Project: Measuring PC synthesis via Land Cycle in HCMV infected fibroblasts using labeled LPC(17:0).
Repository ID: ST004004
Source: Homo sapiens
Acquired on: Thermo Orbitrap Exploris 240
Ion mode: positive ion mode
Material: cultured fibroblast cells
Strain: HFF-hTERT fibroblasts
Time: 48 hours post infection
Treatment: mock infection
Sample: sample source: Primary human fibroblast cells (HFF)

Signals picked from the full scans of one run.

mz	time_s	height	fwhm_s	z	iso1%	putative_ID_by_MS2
513.8426	16	8.3e5	3	-	-
356.2796	97	2.9e6	23	1	21	C20H38NO4+
210.1100	99	2.3e6	22	-	-
231.0351	107	8.0e5	26	-	-
442.3374	108	1.4e6	27	-	-
327.1414	111	2.5e6	22	1	17
451.0999	112	2.6e6	23	1	28
419.2404	118	7.4e6	15	1	26
267.1227	118	3.5e6	26	1	16	C14H19O5+
341.1959	118	2.8e6	25	-	-
414.2850	118	2.6e6	16	1	24
445.2365	118	2.1e6	12	-	-
285.1332	118	1.8e6	23	1	16	C14H21O6+
397.2586	118	1.5e6	16	-	-
439.2850	118	9.4e5	26	-	-
440.2811	120	3.5e6	28	1	25
446.1445	120	2.4e6	29	-	-
323.1853	120	1.1e6	12	1	18	C18H27O5+
429.1180	121	4.5e6	29	1	26
558.4211	122	1.7e6	26	-	-
500.3792	122	1.7e6	31	-	-
209.1900	130	1.4e6	33	1	15	C14H25O+
385.0919	131	3.7e6	29	1	25
616.4629	131	1.7e6	22	1	36	C30H66NO11+
407.0738	136	2.4e6	32	-	-
402.1184	139	3.5e6	31	1	23
307.2479	139	1.1e6	25	-	-
599.1158	141	6.0e6	35	1	35
594.1604	142	3.2e7	26	1	34
577.1338	142	8.0e6	23	1	32
674.5049	142	1.4e6	22	1	32
638.1868	142	1.2e6	29	1	36
657.0746	142	1.1e6	25	-	-
273.0910	147	8.5e5	38	1	19
786.2032	215	1.2e6	42	1	44
228.2322	262	2.0e6	21	-	-
315.1743	272	1.7e6	15	1	25
496.3397	273	4.0e6	17	1	27	LPC 16:0, C24H50NO7P [M+H]+
648.4235	273	1.2e6	16	1	38
522.3553	279	3.8e6	18	1	29	C26H53NO7P+
